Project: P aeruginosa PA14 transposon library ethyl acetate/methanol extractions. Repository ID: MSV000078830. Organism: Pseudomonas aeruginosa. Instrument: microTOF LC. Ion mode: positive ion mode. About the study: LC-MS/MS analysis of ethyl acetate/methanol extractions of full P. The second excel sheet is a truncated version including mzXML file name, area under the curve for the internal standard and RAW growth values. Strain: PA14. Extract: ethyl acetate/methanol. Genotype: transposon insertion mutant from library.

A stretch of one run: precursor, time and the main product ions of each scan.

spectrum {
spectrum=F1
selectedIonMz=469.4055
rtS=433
       m/z    rel_int
=====================
  116.0574        999
  123.1172        315
  169.9867        315
  172.1251        288
  284.0117        370
  382.2308        424
  450.2500        274
  467.3537        328
}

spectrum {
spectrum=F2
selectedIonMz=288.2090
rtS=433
       m/z    rel_int
=====================
  146.0452         62
  158.0785         65
  159.0979         77
  175.0643        478
  175.9888         55
  176.0672        211
  177.0686         58
  186.0541        800
  187.0547        127
  188.0682        274
  199.0697         79
  202.0883         65
  286.1792        999
}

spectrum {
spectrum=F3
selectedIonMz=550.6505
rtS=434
       m/z    rel_int
=====================
  269.8212        103
  296.3350        119
  297.3228        146
  298.3486        999
  299.3518        221
  335.2460        108
  381.3217        119
  391.2683        113
  510.3648         97
  547.3994        146
  548.6008        157
}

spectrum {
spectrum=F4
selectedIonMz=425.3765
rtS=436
       m/z    rel_int
=====================
   86.0892         53
  172.0795         34
  253.1173         43
  365.2453         37
  366.2527         32
  377.2515         29
  378.3913         39
  392.2538         31
  394.0611         42
  407.2983        203
  408.2979        116
  409.3134         29
  423.3284        999
}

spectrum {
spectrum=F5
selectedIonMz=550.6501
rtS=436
       m/z    rel_int
=====================
   97.0689        320
   99.0824        400
  137.1377        293
  229.1525        480
  288.1959        480
  297.2436        213
  298.3507        999
  333.1615        333
  334.2094        253
  547.4922        280
}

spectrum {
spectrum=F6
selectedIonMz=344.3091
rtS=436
       m/z    rel_int
=====================
  188.0700        148
  190.0331        103
  200.1005         85
  202.1253        162
  210.0951         94
  245.1995         94
  301.2383        135
  313.0677        139
  314.2526         85
  319.2101        108
  328.2645        999
  329.2731        648
  341.3694        103
  342.2445        108
}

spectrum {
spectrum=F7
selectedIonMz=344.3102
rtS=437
       m/z    rel_int
=====================
  148.1126        185
  174.0881        114
  187.1018        137
  216.1441        109
  232.1737        123
  233.1946        289
  244.1705        270
  245.1906        133
  258.1936        161
  289.2368         90
  314.2543        346
  315.2594        213
  324.2303        104
  326.7890         76
  328.2606        999
  328.9704         76
  329.2737        999
  330.2767        161
  341.4154        133
  342.2639        142
  342.3937        109
}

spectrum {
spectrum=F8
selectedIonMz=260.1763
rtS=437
       m/z    rel_int
=====================
  146.0628        662
  147.0673        741
  159.0804        359
  175.0639        999
  176.0645        438
  186.0534        449
  188.0745        595
  189.0773        236
  192.9711        269
  200.0653        359
  202.0899        303
  203.0944        247
  244.1835        303
  258.1526        258
}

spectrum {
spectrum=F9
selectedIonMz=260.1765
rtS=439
       m/z    rel_int
=====================
   78.0548        390
  133.0639        232
  146.0719        293
  147.0795        329
  159.0590        439
  175.0639        999
  176.0704        280
  186.0504        378
  188.0756        475
  234.1397        293
}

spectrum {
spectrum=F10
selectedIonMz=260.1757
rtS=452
       m/z    rel_int
=====================
  120.0821        197
  130.0666        291
  146.0643        197
  147.0674        716
  174.0173        189
  175.0667        999
  176.0749        212
  184.0629        189
  186.0659        181
  188.0792        236
  189.0743        165
  190.0868        181
  191.0899        173
}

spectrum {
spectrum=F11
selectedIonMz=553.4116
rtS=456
       m/z    rel_int
=====================
  133.0855         87
  221.1669         50
  263.1881         76
  296.3249         69
  298.3622        142
  299.3460         66
  300.3654         61
  304.2330         53
  312.1803         58
  313.1814        999
  314.1797        419
  315.1699        266
  384.3041         55
  421.3944         76
  471.3336         69
  550.6249        749
  551.3516         50
  551.6312        564
}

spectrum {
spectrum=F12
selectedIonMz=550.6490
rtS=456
       m/z    rel_int
=====================
  164.1385         44
  263.1944         35
  281.0882         43
  296.3307         26
  298.3470         33
  299.3465         88
  312.1552         43
  313.1820        999
  314.1710         61
  330.3176         36
  354.2524         36
  397.3963         32
  547.3502         33
  548.6528         38
}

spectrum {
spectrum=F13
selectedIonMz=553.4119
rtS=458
       m/z    rel_int
=====================
  263.2013         23
  298.3481         92
  299.3467         29
  310.1862         21
  313.1815        999
  314.1819        117
  315.1785         53
  419.0146         27
  550.6239        219
  551.6258        165
}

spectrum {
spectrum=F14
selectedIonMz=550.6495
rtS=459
       m/z    rel_int
=====================
  150.1352         66
  263.1953        125
  296.3476         75
  298.3496        218
  299.3486         43
  312.1857         66
  312.3115         66
  313.1813        999
  314.1608         64
  441.3412         57
  481.3211         52
  483.2388         66
  535.5717         57
  547.3329         55
  548.5368         59
}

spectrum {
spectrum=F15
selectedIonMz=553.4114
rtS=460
       m/z    rel_int
=====================
  112.0828        125
  158.9541         98
  179.1066        115
  199.1463         71
  286.1873         81
  287.1262         84
  299.3490         64
  313.1886        216
  314.1782         54
  357.1619        125
  380.1299        108
  422.3636         78
  550.4302         88
  550.6311        999
  551.3586        175
  551.6355        557
}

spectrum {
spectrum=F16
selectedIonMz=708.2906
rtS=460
       m/z    rel_int
=====================
  192.9706         49
  223.0574         51
  299.0309        136
  315.0415         61
  317.0361         58
  383.0783        192
  419.1342         71
  422.1016         64
  433.1147        205
  436.4030         65
  442.8445         55
  445.0470         55
  477.1622         68
  595.1339         62
  651.1962        193
  652.2109         51
  653.2039         81
  667.2416        999
  668.2462        434
  668.7531         52
  669.2366        456
  670.2167         81
}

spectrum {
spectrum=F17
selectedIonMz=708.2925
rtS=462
       m/z    rel_int
=====================
  284.2921        109
  299.0195        136
  316.0457         99
  317.0395        118
  333.0622        133
  335.0663         93
  359.0549         81
  385.0702         99
  399.0898        143
  401.1275         84
  417.1002        127
  433.1114        186
  463.0547         99
  580.1255         87
  610.1017         96
  632.1976         78
  651.2106        208
  652.1936         84
  667.2335        999
  668.2397        360
  669.2360        559
  670.2320        183
}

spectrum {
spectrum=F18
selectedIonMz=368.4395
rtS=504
       m/z    rel_int
=====================
  284.2901        999
  324.3299        285
}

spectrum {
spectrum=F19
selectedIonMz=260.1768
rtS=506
       m/z    rel_int
=====================
  146.0597        185
  159.0658        121
  162.0621        289
  174.0578        167
  175.0616        999
  177.0728        144
  186.0590        104
  188.0743        121
  200.1141        110
  258.1565        456
}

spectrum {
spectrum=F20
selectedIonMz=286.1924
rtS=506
       m/z    rel_int
=====================
  144.0825        234
  147.0739        217
  151.0738        243
  159.8787        165
  174.0578        165
  175.0639        999
  186.0562        547
  188.0675        434
  204.1049        321
  218.0960        313
  230.1079        182
  243.1271        191
  284.3262        469
}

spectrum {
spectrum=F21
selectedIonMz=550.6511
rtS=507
       m/z    rel_int
=====================
   90.9819        484
  212.1968        531
  270.1879        390
  296.2029        375
  296.3236        437
  297.3287        297
  298.3501        999
  299.3486        328
  388.3740        375
  389.6815        437
  510.4189        359
  511.3798        468
  548.4966        297
  548.6011        406
}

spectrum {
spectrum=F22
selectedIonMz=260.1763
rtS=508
       m/z    rel_int
=====================
  132.0507        123
  146.0637         99
  147.0688        226
  159.0627         71
  175.0643        999
  176.0659        113
  186.0572        146
  187.0663        146
  188.0702        401
  189.0855        104
  200.0737        123
  258.1630        104
}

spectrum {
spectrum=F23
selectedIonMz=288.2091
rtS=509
       m/z    rel_int
=====================
  146.0598        110
  147.0668        287
  148.0656        101
  157.0791         98
  159.0665        156
  174.0542        110
  175.0634        400
  176.0657        125
  185.1187         70
  186.0583        556
  187.0609        168
  188.0704        147
  189.0783        107
  192.0684        104
  200.0698         64
  202.0860        116
  270.1850         86
  286.1855        999
  286.3165         98
}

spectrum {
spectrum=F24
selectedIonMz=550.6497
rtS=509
       m/z    rel_int
=====================
  210.0122        141
  296.3249        174
  298.3509        999
  299.3506        201
  451.2671        141
  451.4025        174
  509.3805        208
  548.5571        127
}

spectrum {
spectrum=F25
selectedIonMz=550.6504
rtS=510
       m/z    rel_int
=====================
  286.1874        232
  298.3450        999
  345.2531        353
  502.4850        268
  511.4113        293
  529.3824        293
  532.5255        463
  548.6127        451
}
